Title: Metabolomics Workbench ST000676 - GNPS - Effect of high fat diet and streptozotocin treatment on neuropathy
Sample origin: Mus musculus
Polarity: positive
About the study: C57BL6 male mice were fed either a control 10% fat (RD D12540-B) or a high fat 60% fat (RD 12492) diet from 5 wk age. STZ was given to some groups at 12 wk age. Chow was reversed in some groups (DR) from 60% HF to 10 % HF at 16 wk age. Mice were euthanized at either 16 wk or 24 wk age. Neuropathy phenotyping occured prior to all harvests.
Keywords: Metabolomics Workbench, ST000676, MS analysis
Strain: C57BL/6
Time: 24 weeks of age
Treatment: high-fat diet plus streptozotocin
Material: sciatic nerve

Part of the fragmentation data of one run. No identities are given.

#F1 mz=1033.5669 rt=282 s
MZ        abundance
===================
413.2660  0.32
643.2911  0.61
1033.5712 1.00

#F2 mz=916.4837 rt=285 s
MZ        abundance
===================
509.1843  0.05
565.2474  0.08
621.3104  1.00
638.3359  0.50
916.4911  0.11

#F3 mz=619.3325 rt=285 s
MZ        abundance
===================
335.1865  1.00
509.1877  0.79

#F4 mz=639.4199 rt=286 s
MZ        abundance
===================
271.2051  0.06
272.2086  0.06
279.1141  0.07
280.1173  0.06
335.1766  0.09
336.1804  0.10
453.1211  0.08
454.1242  0.20
509.1833  0.17
510.1869  0.23
565.2468  0.12
566.2488  0.33
621.3098  0.11
622.3116  1.00

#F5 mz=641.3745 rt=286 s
MZ        abundance
===================
336.1807  0.02
337.1848  0.02
455.1278  0.04
456.1299  0.03
510.1899  0.03
511.1924  0.12
512.1955  0.15
567.2548  0.06
568.2574  0.16
623.3150  0.10
624.3190  1.00

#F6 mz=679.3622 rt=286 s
MZ        abundance
===================
59.0630   0.25
335.1783  0.01
453.1326  0.01
509.1869  0.02
565.2462  0.02
621.3120  0.12
677.2009  0.03
679.3625  1.00

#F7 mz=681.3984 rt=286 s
MZ        abundance
===================
215.1439  0.03
223.0524  0.06
271.2060  0.08
279.1151  0.08
335.1780  0.14
397.0618  0.02
453.1234  0.13
509.1854  0.33
565.2480  0.42
621.3105  1.00
622.3208  0.06

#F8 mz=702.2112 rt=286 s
MZ        abundance
===================
223.0616  0.09
267.0011  0.05
281.0476  0.09
297.0818  0.05
341.0184  0.16
355.0704  0.37
371.1006  0.42
429.0876  0.28
445.1206  0.32
519.1349  0.03
643.2920  0.31
644.2994  0.49
667.1724  0.08
702.2117  1.00

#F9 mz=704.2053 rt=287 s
MZ        abundance
===================
341.0203  0.06
355.0698  0.11
356.0715  0.07
357.0702  0.13
371.1024  0.11
372.1021  0.06
373.0980  0.14
429.0892  0.07
431.0868  0.13
447.1160  0.13
643.2927  0.12
644.2956  1.00
669.1801  0.06
704.2151  0.71

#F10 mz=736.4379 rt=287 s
MZ        abundance
===================
115.0884  0.01
116.1085  0.01
116.1435  0.28
184.0714  0.03
547.4832  0.01
551.4484  0.01
551.4803  0.01
595.4512  0.01
595.5236  0.01
621.3098  0.04
621.5022  0.01
622.3217  0.05
623.3179  0.08
736.4414  1.00

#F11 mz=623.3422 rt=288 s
MZ        abundance
===================
223.0510  0.13
224.0552  0.10
272.2087  0.09
279.1137  0.10
280.1171  0.11
336.1801  0.13
337.1820  0.10
454.1265  0.19
455.1267  0.24
509.1853  0.09
510.1873  0.55
511.1909  1.00
566.2510  0.24
567.2532  0.87

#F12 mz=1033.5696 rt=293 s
MZ        abundance
===================
413.2651  0.37
643.2919  0.55
1033.5712 1.00

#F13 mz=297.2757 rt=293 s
MZ        abundance
===================
121.0292  0.03
149.0228  1.00
150.0260  0.88
205.0837  0.08
206.0888  0.24
255.2663  0.02
280.1631  0.36

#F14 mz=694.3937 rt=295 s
MZ        abundance
===================
74.0976   0.07
414.2613  0.01
415.2686  0.02
579.5331  0.14
621.2980  0.01
621.3223  0.02
649.3264  0.01
677.3838  0.01
677.5173  0.01
692.1757  0.01
692.2180  0.01
694.3969  1.00

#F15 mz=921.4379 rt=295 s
MZ        abundance
===================
301.1408  0.44
505.1972  0.02
643.2921  0.73
921.4451  1.00

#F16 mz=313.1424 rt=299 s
MZ        abundance
===================
91.0541   0.72
142.0833  0.02
149.0216  1.00
196.1145  0.03
205.0794  0.11
205.0923  0.12
212.0421  0.03
239.0741  0.08
257.2563  0.02
271.1712  0.04
271.9492  0.07
296.2153  0.05
313.1470  0.63

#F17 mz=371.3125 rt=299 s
MZ        abundance
===================
59.0623   0.71
97.1000   0.28
101.0614  0.43
129.0522  1.00
147.0661  0.57
241.1808  0.30
259.1886  0.34
268.2608  0.29
268.9751  0.73
268.9859  0.23
312.1742  0.43
353.3343  0.20
354.2241  0.30
354.3240  0.53

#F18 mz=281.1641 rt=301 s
MZ        abundance
===================
121.0285  0.03
122.0299  0.03
123.0319  0.02
149.0221  0.60
150.0262  0.83
151.0276  1.00
205.0825  0.03
206.0892  0.09
207.0916  0.21
281.1666  0.23

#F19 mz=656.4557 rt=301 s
MZ        abundance
===================
119.0846  0.15
309.0421  0.02
383.2426  0.05
467.3722  0.06
621.4005  0.03
639.3163  0.09
639.4254  1.00
639.4877  0.03
656.4521  0.56

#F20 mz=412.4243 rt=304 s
MZ        abundance
===================
59.0625   0.27
69.0736   0.02
88.1136   0.02
324.3352  0.04
338.3473  0.03
348.3392  0.02
354.3832  0.02
377.3732  0.10
395.3190  0.07
395.3613  0.03
395.3874  0.16
395.4050  0.07
395.4207  0.03
412.4283  1.00

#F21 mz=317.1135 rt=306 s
MZ        abundance
===================
98.9741   0.01
102.0927  0.01
194.1680  0.01
256.9659  0.11
258.2545  0.02
282.2505  0.01
300.2267  0.01
300.2621  0.02
317.1175  1.00

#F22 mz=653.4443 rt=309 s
MZ        abundance
===================
119.0858  0.21
166.9485  0.06
330.9802  0.03
375.3384  0.03
385.2964  0.06
468.1360  0.02
481.0770  0.04
519.3515  0.05
580.2748  0.03
581.2890  0.03
583.1037  0.94
636.3152  0.11
636.3546  0.09
653.4490  1.00

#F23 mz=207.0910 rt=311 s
MZ        abundance
===================
73.0679   0.23
147.0491  0.33
151.0281  1.00

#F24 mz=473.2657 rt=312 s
MZ        abundance
===================
59.0620   0.14
88.1112   0.01
147.0141  0.01
147.1133  0.02
240.2475  0.02
279.0905  0.02
361.0842  0.02
413.2648  0.48
414.2574  0.06
415.2757  0.04
417.1497  0.23
455.4074  0.02
456.3733  0.09
473.2646  1.00

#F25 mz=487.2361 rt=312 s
MZ        abundance
===================
97.0788   0.11
147.0215  0.06
159.0121  0.03
207.0566  0.04
209.0824  0.12
229.0083  0.06
361.0750  0.08
361.1057  0.07
413.2800  0.06
417.1535  1.00
426.9806  0.03
470.3797  0.06
470.4265  0.06
487.2315  0.90

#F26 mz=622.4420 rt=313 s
MZ        abundance
===================
119.0848  0.15
223.0534  0.14
272.2136  0.13
335.1805  0.10
336.1813  0.10
453.1359  0.10
454.1242  0.19
493.1967  0.13
509.1967  0.21
510.1934  1.00
566.2443  0.30
566.2648  0.15
605.3171  0.12
605.4186  0.82

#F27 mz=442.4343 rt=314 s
MZ        abundance
===================
59.0623   0.49
88.1150   0.02
102.1296  0.03
141.0905  0.04
217.9400  0.03
327.2827  0.02
407.3526  0.03
425.3496  0.02
425.4039  0.16
442.4365  1.00

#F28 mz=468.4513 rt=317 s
MZ        abundance
===================
59.0625   0.34
133.0819  0.04
177.1158  0.07
180.1832  0.05
283.1726  0.26
380.3813  0.18
394.3962  0.11
433.3929  0.06
433.4021  0.17
450.4301  0.15
451.3936  0.11
451.4346  0.19
451.4706  0.16
468.4538  1.00

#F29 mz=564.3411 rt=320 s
MZ        abundance
===================
219.1746  0.46
260.1707  0.20
263.1227  0.03
267.2708  0.04
279.1635  0.02
346.1686  0.27
346.1882  0.08
413.3214  0.14
528.4506  0.04
529.3878  0.21
529.9028  0.04
547.3483  0.22
547.3832  0.06
564.3478  1.00

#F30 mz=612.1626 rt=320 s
MZ        abundance
===================
207.0293  0.09
223.0686  0.22
267.0041  0.07
281.0507  0.85
297.0848  0.56
299.0560  0.13
355.0696  1.00
371.1102  0.07
594.4866  0.07
595.1385  0.20
595.1591  0.05
595.3266  0.07
595.3869  0.05
612.1553  0.77

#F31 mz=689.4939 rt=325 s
MZ        abundance
===================
59.0649   0.04
150.0301  0.03
184.0728  0.09
392.2784  0.04
393.2805  0.03
393.2972  0.05
394.2986  0.04
574.4768  0.12
587.1920  0.10
621.3251  0.04
621.3464  0.06
631.4406  0.11
653.4692  0.02
689.4863  1.00

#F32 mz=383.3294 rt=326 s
MZ        abundance
===================
81.0701   0.02
149.1233  0.01
163.1490  0.01
301.1403  0.38
331.3303  0.01
349.3427  0.01
365.3102  0.01
365.3614  0.02
366.3741  0.15
383.3304  1.00

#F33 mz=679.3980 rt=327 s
MZ        abundance
===================
59.0626   0.08
184.0727  1.00
185.0757  0.17
621.3438  0.04
677.3370  0.03

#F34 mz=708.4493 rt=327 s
MZ        abundance
===================
88.1124   1.00
184.0723  0.09
429.2305  0.08
430.2310  0.06
430.2547  0.06
495.5056  0.08
525.5016  0.20
621.3440  0.33
649.4733  0.06
649.4985  0.13
691.4789  0.09
706.1615  0.09

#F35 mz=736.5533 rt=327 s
MZ        abundance
===================
184.0714  0.13
595.4713  0.20
678.5028  1.00

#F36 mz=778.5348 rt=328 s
MZ        abundance
===================
184.0725  0.12
281.0526  0.03
341.0212  0.03
355.0718  0.05
356.0716  0.04
357.0702  0.06
371.1036  0.07
372.1029  0.03
373.1003  0.06
429.0916  0.03
447.1112  0.05
505.0975  0.04
743.1966  0.06
778.5356  1.00

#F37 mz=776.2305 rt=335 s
MZ        abundance
===================
184.0691  0.10
223.0629  0.08
281.0518  0.10
341.0172  0.08
355.0718  0.19
371.1037  0.28
429.0879  0.15
445.1197  0.19
590.5200  0.11
591.5151  0.11
591.5468  0.08
717.4453  0.09
741.1884  0.12
776.2343  1.00

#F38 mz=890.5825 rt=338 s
MZ        abundance
===================
610.3222  0.27
611.5381  0.12
612.5420  0.19
613.5360  1.00
808.5129  0.15
828.4939  0.21
873.5758  0.51
890.5921  0.49

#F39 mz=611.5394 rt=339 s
MZ        abundance
===================
59.0634   0.01
71.0881   0.01
83.0860   0.01
97.1006   0.01
307.2988  0.02
327.0785  0.02
383.1404  0.04
439.2016  0.15
495.2676  0.12
551.3282  0.30
609.6126  0.01
611.5399  1.00

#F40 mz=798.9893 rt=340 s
MZ        abundance
===================
149.0195  0.14
184.0738  0.09
264.2600  0.07
327.2886  0.21
374.2586  0.12
391.2865  0.78
392.2907  0.11
613.5177  1.00
613.5536  0.17
614.5285  0.37
619.5738  0.07
739.4511  0.06
739.4814  0.07
780.6293  0.16

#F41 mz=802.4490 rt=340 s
MZ        abundance
===================
203.1431  0.06
219.1736  1.00
220.1765  0.66
567.3581  0.02
617.3397  0.02
673.3994  0.03
729.4666  0.13
784.5224  0.03
785.5272  0.53
799.9935  0.05

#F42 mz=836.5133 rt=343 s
MZ        abundance
===================
650.5188  0.02
651.5327  1.00
695.5016  0.95
736.6031  0.02
738.6134  0.07
778.5410  0.05

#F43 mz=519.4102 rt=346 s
MZ        abundance
===================
59.0612   1.00
129.0972  0.39
159.0657  0.16
301.1438  0.15
501.4587  0.19

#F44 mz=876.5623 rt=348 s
MZ        abundance
===================
577.5168  0.04
599.5386  0.01
603.5283  0.02
671.4863  0.01
690.6461  0.01
691.6459  0.02
693.4848  0.11
789.4751  0.01
817.4749  0.10
876.5505  1.00

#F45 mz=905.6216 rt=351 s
MZ        abundance
===================
341.3044  0.07
342.3080  0.05
627.5330  0.39
628.5358  1.00
888.5666  0.24

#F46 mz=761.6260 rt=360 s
MZ        abundance
===================
184.0732  0.51
185.0756  0.05
576.5050  0.12
620.5321  0.07
703.5753  1.00

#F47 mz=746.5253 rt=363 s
MZ        abundance
===================
184.0736  0.05
308.2961  0.04
310.2740  0.15
339.2896  0.83
359.2596  0.05
361.2741  0.06
386.2444  0.04
388.2608  0.03
408.2510  0.07
506.2898  0.03
561.5215  0.08
605.4923  0.08
728.5328  0.06
746.5306  1.00

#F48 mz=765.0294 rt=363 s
MZ        abundance
===================
184.0725  0.02
337.2742  0.13
338.2740  0.03
579.5241  0.04
603.5332  0.13
623.5027  1.00
624.5076  0.57
706.5356  0.04
765.0311  0.23

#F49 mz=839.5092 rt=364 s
MZ        abundance
===================
653.5479  0.17
654.5515  1.00
698.5203  0.09

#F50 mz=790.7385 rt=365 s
MZ        abundance
===================
184.0732  0.04
369.3516  0.13
404.3883  0.05
603.5346  0.16
604.5380  0.23
605.5413  1.00
649.5156  0.10

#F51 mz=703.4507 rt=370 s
MZ        abundance
===================
184.0730  1.00
562.4919  0.03
685.5632  0.10
701.3295  0.02
703.4504  0.24

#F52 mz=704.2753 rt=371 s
MZ        abundance
===================
184.0727  1.00
185.0757  0.13
282.2787  0.05
686.5674  0.05

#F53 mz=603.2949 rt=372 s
MZ        abundance
===================
117.0107  0.08
149.1342  0.02
265.2499  0.05
401.2322  0.01
457.2867  0.02
457.3153  0.01
573.2892  0.32
586.4529  0.01
603.2955  1.00

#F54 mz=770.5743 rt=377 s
MZ        abundance
===================
184.0724  0.13
311.2574  0.03
337.2741  0.04
573.4850  0.07
579.5329  0.07
580.5382  0.09
581.5389  0.45
591.4949  0.06
627.5305  0.05
629.5453  0.01
711.4392  0.03
752.5801  0.01
753.5530  0.05
770.5688  1.00

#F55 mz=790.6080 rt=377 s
MZ        abundance
===================
184.0729  0.06
605.5477  1.00
649.5165  0.09
732.5519  0.38

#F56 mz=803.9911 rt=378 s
MZ        abundance
===================
184.0730  1.00
604.5187  0.14
604.5427  0.15
605.5309  0.32
605.5623  0.24
617.5571  0.14
618.5484  0.72
618.5772  0.27
621.4886  0.18
688.6448  0.11
745.5549  0.22
782.5725  0.21
783.5956  0.21
785.6653  0.12

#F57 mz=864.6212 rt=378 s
MZ        abundance
===================
184.0724  0.09
679.5636  0.18
766.6456  0.03
806.5656  1.00

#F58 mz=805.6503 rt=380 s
MZ        abundance
===================
184.0725  0.51
606.5604  0.08
621.4841  0.15
622.4852  0.79
690.6459  0.08
732.5543  0.09
745.4828  0.08
746.4778  1.00
782.5798  0.07

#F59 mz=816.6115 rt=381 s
MZ        abundance
===================
184.0732  0.20
629.5541  0.03
630.5506  0.05
631.5614  0.56
675.5311  0.07
758.5690  1.00

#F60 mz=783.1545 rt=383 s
MZ        abundance
===================
86.0983   0.03
125.0003  0.06
184.0732  1.00
185.0760  0.12
780.0699  0.03
781.0682  0.04

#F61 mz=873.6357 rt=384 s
MZ        abundance
===================
184.0726  0.10
269.0907  0.04
605.5496  1.00
649.5087  0.03
688.6339  0.07
758.5580  0.05
758.5910  0.04
762.6046  0.03
873.6289  0.54

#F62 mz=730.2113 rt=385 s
MZ        abundance
===================
124.9946  0.02
184.0727  1.00
185.0766  0.10
264.2550  0.04
308.2976  0.20
339.2863  0.05
549.5259  0.03
589.5063  0.04
589.5298  0.04
589.5692  0.03
603.5408  0.10
604.5474  0.11
711.6100  0.05
712.5911  0.05

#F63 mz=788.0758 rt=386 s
MZ        abundance
===================
184.0721  0.06
603.5326  1.00

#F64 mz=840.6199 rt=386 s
MZ        abundance
===================
184.0725  0.04
655.5635  1.00
699.5327  0.28
782.5673  0.37

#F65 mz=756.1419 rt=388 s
MZ        abundance
===================
184.0729  1.00
262.2513  0.12
276.2641  0.07
558.5240  0.38
572.4780  0.07
575.5057  0.26
576.5255  0.35
576.5693  0.10
615.5334  0.10
696.4971  0.09
732.5579  0.12
738.5516  0.17
738.5792  0.54
738.6033  0.31

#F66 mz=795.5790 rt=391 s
MZ        abundance
===================
184.0736  0.02
579.5356  0.19
608.5606  0.03
609.5643  0.02
610.5630  0.03
626.5214  0.06
652.5383  0.02
653.5513  0.04
654.5504  0.25
777.6033  0.06
778.5522  0.03
778.5817  0.02
784.5840  0.03
795.5706  1.00

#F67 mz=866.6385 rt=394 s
MZ        abundance
===================
184.0721  0.07
681.5790  1.00
725.5488  0.04
808.5833  0.78

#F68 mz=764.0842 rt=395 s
MZ        abundance
===================
184.0723  0.39
566.5370  0.09
579.5192  0.09
579.5428  0.11
584.5667  0.07
601.4994  0.08
623.5010  1.00
706.5286  0.12
721.4622  0.08
721.4822  0.11
728.5933  0.40
746.6068  0.36
747.5839  0.09
759.5784  0.07

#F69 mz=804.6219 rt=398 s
MZ        abundance
===================
184.0734  0.12
605.5449  0.27
619.5626  0.11
621.4764  0.02
746.5685  1.00

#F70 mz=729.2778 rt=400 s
MZ        abundance
===================
184.0733  0.10
264.2670  0.27
265.2732  0.13
282.2762  0.04
530.5283  0.06
531.5252  0.12
548.5344  0.17
549.5404  0.36
566.5533  0.11
567.5430  0.13
567.5851  0.03
710.5959  0.25
711.5951  1.00

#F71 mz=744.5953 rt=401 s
MZ        abundance
===================
184.0728  0.03
236.2380  0.03
252.2689  0.02
264.2693  0.15
534.5261  0.07
546.5243  0.35
548.5386  0.05
564.5354  0.41
582.5438  0.04
602.5234  0.03
603.5255  0.19
726.5876  1.00
744.5901  0.55

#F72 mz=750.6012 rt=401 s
MZ        abundance
===================
361.2758  0.09
363.2906  0.10
364.2610  0.15
365.2647  0.18
366.2672  0.09
385.2729  0.20
386.2776  0.42
387.2814  0.33
388.2615  0.04
389.3062  0.05
390.2761  0.06
608.5082  0.03
609.5226  1.00
732.5240  0.05

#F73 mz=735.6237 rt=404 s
MZ        abundance
===================
86.0978   0.03
124.9999  0.07
184.0728  1.00
185.0755  0.44
479.3319  0.02
496.3376  0.03
497.3412  0.04
552.5062  0.02
733.2278  0.14

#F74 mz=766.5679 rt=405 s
MZ        abundance
===================
184.0734  0.13
264.2669  0.01
339.2900  0.01
625.5179  0.34
766.5636  1.00

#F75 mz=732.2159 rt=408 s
MZ        abundance
===================
86.0974   0.02
184.0717  1.00
185.0747  0.06
264.2638  0.04
265.2733  0.04
548.5504  0.03
551.5479  0.06
590.5042  0.03
590.5343  0.03
591.5173  0.06
713.5969  0.23
714.5878  0.07
714.6204  0.04
730.2587  0.03

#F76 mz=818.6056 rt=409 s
MZ        abundance
===================
184.0728  0.16
633.5771  0.02
677.5515  0.11
760.5850  1.00
818.6145  0.57

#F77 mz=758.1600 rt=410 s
MZ        abundance
===================
124.9994  0.02
184.0727  1.00
185.0757  0.04
339.2881  0.02
726.5507  0.02
739.6130  0.02
740.6088  0.03
755.6055  0.03

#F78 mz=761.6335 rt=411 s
MZ        abundance
===================
86.0975   0.05
124.9999  0.10
184.0726  1.00
184.8567  0.07
184.9619  0.06
185.0748  0.39
496.3389  0.04
497.3423  0.05
505.3466  0.02
578.5196  0.04
759.1600  0.24

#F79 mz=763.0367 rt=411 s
MZ        abundance
===================
86.0975   0.02
124.9996  0.05
184.0727  1.00
185.0757  0.39
186.0771  0.17
760.1547  0.05

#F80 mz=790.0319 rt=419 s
MZ        abundance
===================
184.0728  0.52
185.0759  0.17
186.0772  0.13
592.5625  0.07
604.5384  0.06
605.5481  1.00
610.5773  0.17
772.6301  0.14

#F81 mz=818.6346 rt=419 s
MZ        abundance
===================
184.0731  0.06
633.5798  1.00
677.5485  0.30
760.5840  0.43

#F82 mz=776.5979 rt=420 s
MZ        abundance
===================
184.0718  0.12
340.2921  0.04
361.2727  0.24
364.2596  0.11
387.2894  1.00
388.2586  0.09
389.3068  0.17
390.2769  0.42
413.3045  0.32
416.2935  0.17
510.2976  0.07
591.5638  0.22
635.5355  0.64
758.5421  0.07

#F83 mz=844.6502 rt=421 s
MZ        abundance
===================
184.0723  0.03
659.5953  1.00
786.5993  0.24

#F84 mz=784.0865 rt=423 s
MZ        abundance
===================
184.0722  1.00
185.0802  0.04
262.2522  0.06
586.5510  0.09
600.4976  0.10
600.5222  0.04
604.5594  0.20
642.5554  0.06
723.4979  0.05
724.4686  0.07
724.5029  0.17
765.6428  0.07
765.6665  0.06
766.6122  0.51

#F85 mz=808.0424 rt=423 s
MZ        abundance
===================
184.0718  0.10
262.2515  0.16
263.2558  0.11
609.5784  0.11
625.5187  0.06
626.5936  0.04
627.5907  0.37
645.6014  0.07
749.4827  0.03
749.5143  0.06
786.5829  0.03
786.6091  0.05
789.6406  1.00
790.6447  0.06

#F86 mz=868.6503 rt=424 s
MZ        abundance
===================
184.0730  0.10
683.5970  0.57
810.5992  1.00

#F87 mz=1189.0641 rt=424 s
MZ        abundance
===================
289.1503  0.07
937.1077  0.07
993.6534  0.06
1050.1854 0.08
1087.3284 0.06
1120.3564 0.33
1120.6943 0.13
1123.7277 0.06
1173.2610 0.10
1177.7054 0.06
1183.3812 1.00
1183.7203 0.38
1184.0436 0.07
1189.0604 0.09

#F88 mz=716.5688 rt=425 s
MZ        abundance
===================
325.2746  0.19
326.2777  0.25
327.2788  0.18
339.2877  0.58
340.2915  0.77
341.2942  0.53
376.2613  0.26
377.2643  0.36
378.2682  0.25
391.2833  0.16
574.5218  0.14
575.5242  1.00
601.5233  0.10
698.5435  0.11

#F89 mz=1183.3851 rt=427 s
MZ        abundance
===================
289.1515  0.06
614.3294  0.05
887.5641  0.04
937.1042  0.10
993.6466  0.07
1050.1896 0.09
1087.3357 0.07
1120.3512 0.40
1120.6896 0.13
1123.7269 0.06
1139.3668 0.05
1173.2556 0.10
1177.7070 0.08
1183.3840 1.00

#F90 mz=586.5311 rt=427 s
MZ        abundance
===================
67.0555   0.02
264.2597  0.02
264.2941  0.03
285.2430  0.04
313.2731  0.51
341.3019  0.03
341.3156  0.03
551.5010  1.00
569.4915  0.02
569.5222  0.12
586.5327  0.54

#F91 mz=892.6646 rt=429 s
MZ        abundance
===================
264.2674  0.11
614.6193  0.08
632.6333  0.23
650.6447  0.06
707.5906  0.35
794.6833  1.00
812.6911  0.32
834.5992  0.07
874.6305  0.03
